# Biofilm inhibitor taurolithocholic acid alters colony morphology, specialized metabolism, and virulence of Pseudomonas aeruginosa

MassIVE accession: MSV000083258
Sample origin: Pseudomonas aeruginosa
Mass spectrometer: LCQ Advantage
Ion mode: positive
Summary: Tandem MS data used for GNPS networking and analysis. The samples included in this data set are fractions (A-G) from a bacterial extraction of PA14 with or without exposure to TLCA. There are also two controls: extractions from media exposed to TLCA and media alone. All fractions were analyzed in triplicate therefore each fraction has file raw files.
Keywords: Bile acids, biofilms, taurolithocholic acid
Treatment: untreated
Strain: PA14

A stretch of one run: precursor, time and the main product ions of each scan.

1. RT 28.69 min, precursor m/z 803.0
m/z 502.8; intensity 126
m/z 729.1; intensity 97
m/z 730.3; intensity 39
m/z 740.9; intensity 120
m/z 769.7; intensity 1000
m/z 770.8; intensity 168

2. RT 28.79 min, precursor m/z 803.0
m/z 282.0; intensity 259
m/z 285.8; intensity 93
m/z 429.0; intensity 144
m/z 444.8; intensity 99
m/z 502.3; intensity 31
m/z 554.8; intensity 96
m/z 729.2; intensity 220
m/z 769.7; intensity 1000
m/z 771.0; intensity 117
m/z 803.2; intensity 46

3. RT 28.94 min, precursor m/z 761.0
m/z 266.9; intensity 183
m/z 281.0; intensity 264
m/z 282.8; intensity 178
m/z 298.6; intensity 1000
m/z 299.6; intensity 441
m/z 300.5; intensity 363
m/z 358.6; intensity 206
m/z 359.5; intensity 203
m/z 360.6; intensity 216
m/z 414.7; intensity 117
m/z 416.8; intensity 144
m/z 428.9; intensity 129
m/z 429.8; intensity 105
m/z 430.8; intensity 264
m/z 503.1; intensity 117
m/z 504.0; intensity 175
m/z 504.8; intensity 387
m/z 505.9; intensity 97

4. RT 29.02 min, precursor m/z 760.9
m/z 281.0; intensity 408
m/z 282.1; intensity 197
m/z 282.9; intensity 168
m/z 284.7; intensity 158
m/z 298.6; intensity 1000
m/z 299.6; intensity 462
m/z 300.5; intensity 497
m/z 358.6; intensity 135
m/z 359.4; intensity 159
m/z 360.6; intensity 252
m/z 416.9; intensity 149
m/z 428.9; intensity 248
m/z 429.9; intensity 178
m/z 430.8; intensity 353
m/z 502.7; intensity 197
m/z 503.7; intensity 282
m/z 504.8; intensity 692
m/z 505.7; intensity 148

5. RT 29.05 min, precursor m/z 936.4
m/z 312.9; intensity 122
m/z 351.3; intensity 184
m/z 427.0; intensity 131
m/z 428.2; intensity 121
m/z 499.4; intensity 171
m/z 515.3; intensity 105
m/z 533.1; intensity 171
m/z 589.4; intensity 1000
m/z 607.3; intensity 267
m/z 609.2; intensity 108
m/z 627.2; intensity 218
m/z 645.5; intensity 209
m/z 703.4; intensity 115
m/z 755.4; intensity 160
m/z 771.8; intensity 235
m/z 785.5; intensity 146
m/z 865.8; intensity 298
m/z 883.4; intensity 269

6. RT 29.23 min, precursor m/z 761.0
m/z 266.9; intensity 274
m/z 281.0; intensity 324
m/z 282.8; intensity 333
m/z 298.0; intensity 182
m/z 298.6; intensity 946
m/z 299.6; intensity 756
m/z 300.6; intensity 1000
m/z 358.6; intensity 237
m/z 359.5; intensity 294
m/z 360.5; intensity 223
m/z 416.0; intensity 184
m/z 428.8; intensity 258
m/z 430.0; intensity 252
m/z 430.9; intensity 373
m/z 502.9; intensity 441
m/z 503.9; intensity 238
m/z 504.8; intensity 543
m/z 505.8; intensity 173

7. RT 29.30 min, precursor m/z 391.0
m/z 112.7; intensity 31
m/z 149.0; intensity 1000
m/z 166.7; intensity 601
m/z 260.4; intensity 122
m/z 277.8; intensity 16
m/z 278.7; intensity 503

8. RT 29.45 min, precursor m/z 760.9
m/z 266.9; intensity 197
m/z 281.0; intensity 247
m/z 282.1; intensity 185
m/z 283.0; intensity 281
m/z 298.6; intensity 1000
m/z 299.6; intensity 601
m/z 300.6; intensity 570
m/z 358.5; intensity 188
m/z 359.4; intensity 169
m/z 360.5; intensity 267
m/z 415.0; intensity 165
m/z 416.9; intensity 178
m/z 428.8; intensity 268
m/z 429.9; intensity 222
m/z 430.7; intensity 381
m/z 502.7; intensity 277
m/z 503.8; intensity 249
m/z 504.8; intensity 829

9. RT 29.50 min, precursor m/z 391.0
m/z 112.6; intensity 53
m/z 148.3; intensity 29
m/z 149.0; intensity 1000
m/z 166.7; intensity 478
m/z 260.4; intensity 134
m/z 278.1; intensity 29
m/z 278.7; intensity 528

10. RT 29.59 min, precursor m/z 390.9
m/z 112.6; intensity 35
m/z 148.4; intensity 17
m/z 149.0; intensity 1000
m/z 166.7; intensity 523
m/z 259.5; intensity 23
m/z 260.5; intensity 112
m/z 277.8; intensity 21
m/z 278.7; intensity 666

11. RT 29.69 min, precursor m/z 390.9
m/z 112.7; intensity 58
m/z 149.0; intensity 1000
m/z 165.9; intensity 13
m/z 166.8; intensity 666
m/z 180.8; intensity 25
m/z 259.7; intensity 32
m/z 260.5; intensity 204
m/z 278.0; intensity 29
m/z 278.7; intensity 647
m/z 288.1; intensity 17

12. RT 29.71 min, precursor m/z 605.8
m/z 306.6; intensity 202
m/z 309.2; intensity 41
m/z 335.1; intensity 42
m/z 356.8; intensity 28
m/z 358.9; intensity 58
m/z 362.3; intensity 93
m/z 363.2; intensity 30
m/z 370.9; intensity 40
m/z 410.4; intensity 103
m/z 425.6; intensity 270
m/z 428.0; intensity 40
m/z 436.9; intensity 81
m/z 463.9; intensity 28
m/z 483.1; intensity 71
m/z 493.1; intensity 1000
m/z 549.3; intensity 716
m/z 595.0; intensity 609
m/z 596.4; intensity 284

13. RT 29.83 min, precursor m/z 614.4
m/z 195.3; intensity 294
m/z 306.9; intensity 177
m/z 308.2; intensity 246
m/z 315.0; intensity 287
m/z 326.7; intensity 199
m/z 362.1; intensity 607
m/z 387.9; intensity 343
m/z 405.1; intensity 182
m/z 436.9; intensity 270
m/z 456.9; intensity 384
m/z 457.8; intensity 174
m/z 462.8; intensity 607
m/z 498.8; intensity 511
m/z 569.2; intensity 289
m/z 574.8; intensity 410
m/z 576.3; intensity 328
m/z 593.3; intensity 185
m/z 610.7; intensity 1000

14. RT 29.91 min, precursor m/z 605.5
m/z 259.0; intensity 53
m/z 307.0; intensity 117
m/z 354.0; intensity 58
m/z 362.5; intensity 218
m/z 369.8; intensity 50
m/z 410.3; intensity 89
m/z 414.2; intensity 168
m/z 418.3; intensity 118
m/z 424.9; intensity 77
m/z 425.5; intensity 76
m/z 437.0; intensity 79
m/z 481.9; intensity 101
m/z 482.9; intensity 212
m/z 483.9; intensity 61
m/z 493.2; intensity 659
m/z 549.4; intensity 420
m/z 595.0; intensity 1000
m/z 596.1; intensity 300

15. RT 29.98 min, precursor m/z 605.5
m/z 278.6; intensity 74
m/z 361.9; intensity 68
m/z 362.7; intensity 188
m/z 410.0; intensity 74
m/z 417.7; intensity 147
m/z 419.1; intensity 56
m/z 425.4; intensity 182
m/z 437.0; intensity 81
m/z 439.3; intensity 67
m/z 464.1; intensity 72
m/z 482.9; intensity 234
m/z 493.2; intensity 660
m/z 499.8; intensity 57
m/z 549.1; intensity 435
m/z 549.7; intensity 148
m/z 595.0; intensity 1000
m/z 596.1; intensity 248
m/z 597.2; intensity 91
